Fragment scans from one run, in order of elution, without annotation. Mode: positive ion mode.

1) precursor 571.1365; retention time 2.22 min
(213.0207 : 4)
(215.0720 : 15)
(230.0425 : 100)
(231.0449 : 11)
(243.0590 : 13)
(329.0821 : 8)
(342.0987 : 6)
(571.1365 : 4)

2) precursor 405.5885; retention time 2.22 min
(84.0116 : 6)
(84.0472 : 10)
(86.0628 : 12)
(91.0201 : 12)
(110.0322 : 5)
(119.0072 : 14)
(120.0390 : 18)
(129.0577 : 18)
(130.0057 : 9)
(136.0293 : 100)
(137.0321 : 9)
(146.9955 : 12)
(147.0276 : 11)
(181.0398 : 12)
(233.0934 : 11)
(244.0540 : 37)
(292.0392 : 5)
(391.0790 : 6)

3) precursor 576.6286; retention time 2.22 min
(110.0321 : 22)
(120.0390 : 26)
(155.0411 : 21)
(209.0272 : 12)
(217.0522 : 70)
(226.0483 : 18)
(230.0418 : 12)
(235.0451 : 19)
(245.0531 : 40)
(266.0432 : 25)
(314.0753 : 87)
(315.0759 : 15)
(331.0608 : 39)
(420.0944 : 11)
(428.0848 : 38)
(468.1057 : 11)
(575.1093 : 100)
(576.6298 : 29)

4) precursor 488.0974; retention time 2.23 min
(86.0609 : 12)
(98.0221 : 6)
(120.0373 : 50)
(126.0100 : 6)
(130.0033 : 8)
(147.0257 : 24)
(216.0525 : 11)
(217.0630 : 61)
(218.0655 : 7)
(244.0509 : 87)
(245.0501 : 100)
(246.0509 : 13)
(291.0779 : 7)
(341.0739 : 85)
(342.0737 : 18)
(406.1045 : 11)
(486.1419 : 9)
(488.0967 : 97)

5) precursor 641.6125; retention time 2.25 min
(110.0303 : 15)
(155.0381 : 8)
(166.0025 : 11)
(217.0445 : 36)
(235.0410 : 16)
(241.0318 : 9)
(251.9977 : 9)
(266.0370 : 10)
(269.0180 : 41)
(314.0684 : 100)
(315.0700 : 15)
(363.0580 : 12)
(397.0355 : 24)
(485.0826 : 21)
(485.5840 : 13)
(533.5927 : 15)
(534.0911 : 10)
(641.6117 : 71)

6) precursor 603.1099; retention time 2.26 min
(130.0011 : 6)
(136.0251 : 10)
(147.0223 : 15)
(169.0729 : 9)
(197.0590 : 9)
(227.0237 : 4)
(233.0483 : 7)
(244.0450 : 61)
(245.0475 : 7)
(261.0332 : 2)
(360.0700 : 4)
(407.0544 : 11)
(408.0559 : 2)
(504.0754 : 6)
(603.1097 : 100)

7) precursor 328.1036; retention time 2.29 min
(169.0688 : 12)
(195.0396 : 5)
(197.0547 : 17)
(229.0701 : 100)
(230.0727 : 12)
(328.1040 : 24)

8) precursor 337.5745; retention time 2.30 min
(84.0069 : 16)
(84.0431 : 78)
(86.0575 : 31)
(104.0123 : 11)
(110.0272 : 15)
(116.0230 : 100)
(120.0314 : 19)
(129.0496 : 46)
(136.0226 : 52)
(143.0617 : 19)
(200.0652 : 11)
(229.0751 : 12)
(233.0413 : 12)
(244.0396 : 20)
(244.0799 : 12)
(261.0288 : 13)
(299.0975 : 54)
(300.1016 : 11)

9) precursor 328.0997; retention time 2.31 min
(84.0424 : 3)
(86.0564 : 14)
(104.0069 : 3)
(120.0306 : 3)
(129.0499 : 4)
(139.0673 : 5)
(169.0666 : 16)
(183.0775 : 9)
(195.0354 : 8)
(197.0518 : 15)
(211.0644 : 14)
(215.0564 : 79)
(216.0591 : 10)
(229.0670 : 100)
(230.0696 : 12)
(328.0998 : 41)

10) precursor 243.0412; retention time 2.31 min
(84.0054 : 60)
(84.0410 : 5)
(86.0564 : 76)
(87.0611 : 7)
(110.0225 : 3)
(120.0303 : 8)
(129.0086 : 3)
(129.9933 : 6)
(132.0483 : 86)
(133.0497 : 9)
(141.0098 : 6)
(197.0521 : 100)
(198.0563 : 8)
(225.0370 : 5)
(243.0393 : 48)

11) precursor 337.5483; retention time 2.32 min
(84.0043 : 8)
(129.9945 : 20)
(136.0188 : 15)
(143.0582 : 74)
(144.0612 : 6)
(147.0154 : 20)
(171.0433 : 17)
(227.0134 : 13)
(233.0364 : 21)
(244.0332 : 100)
(245.0364 : 13)
(261.0215 : 12)
(268.0615 : 4)

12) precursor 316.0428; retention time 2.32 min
(84.0035 : 19)
(84.0403 : 15)
(86.0554 : 22)
(104.0070 : 20)
(112.0374 : 19)
(120.0280 : 10)
(129.0475 : 26)
(129.9943 : 13)
(141.0425 : 11)
(183.0517 : 17)
(188.0193 : 17)
(200.0697 : 18)
(213.0040 : 15)
(227.0213 : 10)
(229.0652 : 40)
(240.0402 : 10)
(272.0294 : 100)
(273.0339 : 14)

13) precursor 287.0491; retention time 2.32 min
(86.0558 : 4)
(112.0377 : 16)
(113.0215 : 4)
(116.0200 : 100)
(117.0239 : 6)
(120.0288 : 17)
(127.0321 : 16)
(142.0377 : 40)
(155.0172 : 7)
(156.0326 : 4)
(157.0422 : 4)
(169.0406 : 14)
(186.0593 : 16)
(197.0240 : 8)
(214.0443 : 70)
(215.0473 : 6)
(217.0475 : 5)

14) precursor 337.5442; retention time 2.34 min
(84.0034 : 9)
(129.9926 : 21)
(136.0165 : 12)
(143.0564 : 69)
(144.0592 : 5)
(147.0128 : 21)
(171.0416 : 15)
(227.0102 : 10)
(233.0344 : 19)
(244.0303 : 100)
(245.0329 : 11)
(261.0174 : 12)
(268.0558 : 4)

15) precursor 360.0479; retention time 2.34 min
(86.0536 : 5)
(116.0185 : 31)
(120.0274 : 37)
(217.0450 : 100)
(218.0466 : 10)
(245.0292 : 61)
(246.0324 : 11)
(247.0110 : 4)
(263.0333 : 28)
(264.0361 : 5)
(360.0465 : 13)

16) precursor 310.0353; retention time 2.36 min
(84.0373 : 12)
(104.0025 : 75)
(105.0052 : 4)
(105.9974 : 3)
(120.0245 : 13)
(129.0426 : 9)
(130.0261 : 8)
(147.0461 : 14)
(217.0389 : 17)
(226.0572 : 8)
(244.0607 : 100)
(245.0387 : 14)
(286.0429 : 9)
(310.0356 : 3)

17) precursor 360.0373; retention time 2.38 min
(104.0012 : 20)
(116.0144 : 10)
(120.0231 : 7)
(181.0156 : 3)
(201.0157 : 11)
(217.0373 : 24)
(218.0404 : 3)
(228.9994 : 12)
(229.0532 : 100)
(230.0562 : 13)
(245.0203 : 15)
(263.0236 : 6)
(360.0383 : 36)

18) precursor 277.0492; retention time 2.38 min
(84.0000 : 63)
(84.0354 : 21)
(86.0518 : 78)
(101.0575 : 7)
(115.0316 : 11)
(129.0407 : 18)
(129.9879 : 57)
(147.0085 : 21)
(169.0554 : 26)
(181.0509 : 8)
(183.0657 : 55)
(190.0545 : 12)
(197.0405 : 19)
(211.0501 : 100)
(212.0503 : 17)
(227.0022 : 38)
(244.0202 : 63)
(245.0263 : 13)

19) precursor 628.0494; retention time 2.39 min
(127.0245 : 8)
(141.0345 : 4)
(155.0083 : 14)
(186.0377 : 10)
(186.9847 : 3)
(197.0370 : 3)
(214.0205 : 4)
(243.0233 : 5)
(283.9965 : 14)
(415.0334 : 100)
(416.0360 : 21)
(628.0485 : 9)

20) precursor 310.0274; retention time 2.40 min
(83.9989 : 8)
(84.0352 : 9)
(86.0500 : 14)
(104.0003 : 63)
(116.0137 : 14)
(120.0211 : 23)
(129.0400 : 16)
(129.9853 : 9)
(130.0228 : 10)
(147.0405 : 11)
(217.0329 : 11)
(226.0521 : 7)
(244.0542 : 100)
(245.0199 : 11)
(245.0419 : 13)
(251.0098 : 14)
(278.9898 : 16)
(310.0302 : 8)

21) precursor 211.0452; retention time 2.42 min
(86.0496 : 11)
(87.0529 : 1)
(98.0081 : 7)
(114.0336 : 4)
(127.0223 : 1)
(138.0596 : 5)
(139.0601 : 1)
(152.9906 : 2)
(153.9992 : 12)
(155.0042 : 1)
(155.0794 : 2)
(166.0449 : 1)
(183.0630 : 13)
(184.0651 : 2)
(194.0245 : 1)
(211.0450 : 100)

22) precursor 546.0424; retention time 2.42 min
(116.0121 : 16)
(136.0087 : 24)
(143.0481 : 9)
(171.0315 : 6)
(183.0633 : 5)
(215.0380 : 19)
(233.0197 : 44)
(261.0024 : 71)
(262.0052 : 10)
(268.0418 : 14)
(279.0055 : 11)
(300.0549 : 10)
(376.0147 : 100)
(377.0177 : 18)
(385.0684 : 5)
(427.0602 : 7)
(431.0310 : 6)
(546.0405 : 4)

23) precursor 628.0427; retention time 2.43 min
(127.0228 : 8)
(141.0331 : 4)
(155.0065 : 16)
(159.0004 : 4)
(169.0165 : 3)
(186.0354 : 10)
(186.9817 : 3)
(197.0366 : 3)
(243.0215 : 4)
(244.0154 : 3)
(283.9933 : 12)
(415.0291 : 100)
(416.0315 : 20)
(628.0436 : 9)

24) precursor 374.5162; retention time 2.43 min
(83.9977 : 6)
(84.0345 : 6)
(102.0016 : 8)
(103.9984 : 9)
(120.0197 : 6)
(129.0375 : 6)
(130.0208 : 6)
(147.0408 : 13)
(167.0011 : 64)
(168.0039 : 6)
(185.0041 : 35)
(214.9837 : 11)
(217.0313 : 18)
(226.0492 : 8)
(232.9862 : 46)
(242.9664 : 5)
(244.0517 : 100)
(245.0338 : 14)

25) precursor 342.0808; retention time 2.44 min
(86.0496 : 10)
(183.0620 : 8)
(211.0442 : 10)
(229.0473 : 100)
(230.0499 : 11)
(342.0806 : 21)

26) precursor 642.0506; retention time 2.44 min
(86.0496 : 4)
(115.0277 : 12)
(118.0262 : 4)
(143.0472 : 5)
(198.0293 : 10)
(212.0025 : 4)
(226.0124 : 26)
(229.0097 : 5)
(257.9879 : 5)
(354.9971 : 10)
(357.0136 : 6)
(396.0432 : 4)
(455.0074 : 4)
(472.0229 : 100)
(473.0248 : 21)
(525.0243 : 10)
(640.0721 : 8)
(642.0509 : 16)

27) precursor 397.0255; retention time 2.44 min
(86.0497 : 36)
(116.0107 : 18)
(127.0231 : 7)
(129.0386 : 8)
(143.0471 : 8)
(157.0580 : 8)
(168.9779 : 9)
(171.0316 : 10)
(183.0615 : 31)
(185.0418 : 24)
(215.0377 : 14)
(229.0483 : 100)
(265.9890 : 61)
(284.0652 : 10)
(286.0447 : 8)
(296.0335 : 11)
(351.0399 : 57)
(352.0441 : 12)

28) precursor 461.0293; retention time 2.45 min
(157.0202 : 12)
(205.0034 : 16)
(229.0469 : 100)
(230.0492 : 10)
(232.9857 : 5)

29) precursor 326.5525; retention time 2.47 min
(83.9978 : 6)
(86.0489 : 37)
(129.9841 : 14)
(147.0037 : 24)
(169.0515 : 23)
(185.0757 : 44)
(186.0775 : 5)
(191.0546 : 5)
(197.0347 : 16)
(211.0429 : 3)
(213.0583 : 19)
(226.9949 : 15)
(244.0140 : 100)
(245.0168 : 12)
(310.0677 : 14)

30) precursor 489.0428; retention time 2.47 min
(86.0487 : 13)
(98.0082 : 5)
(116.0107 : 24)
(136.0074 : 57)
(137.0102 : 4)
(183.0611 : 26)
(211.0435 : 65)
(212.0458 : 6)
(233.0185 : 25)
(261.0007 : 29)
(263.0149 : 24)
(279.0025 : 42)
(280.0060 : 6)
(374.0331 : 51)
(375.0349 : 10)
(376.0113 : 35)
(377.0139 : 6)
(489.0433 : 100)

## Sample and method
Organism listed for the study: Homo sapiens
Mass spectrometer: maXis
Sample: medium: tryptic soy broth; extract: SPE, 100% methanol elution; method: C18 reverse phase, positive ESI, maXis Impact HD; setting: aerobic; material: culture supernatant; strain: Staphylococcus epidermidis BCM0060
Title: HMP cultures full set
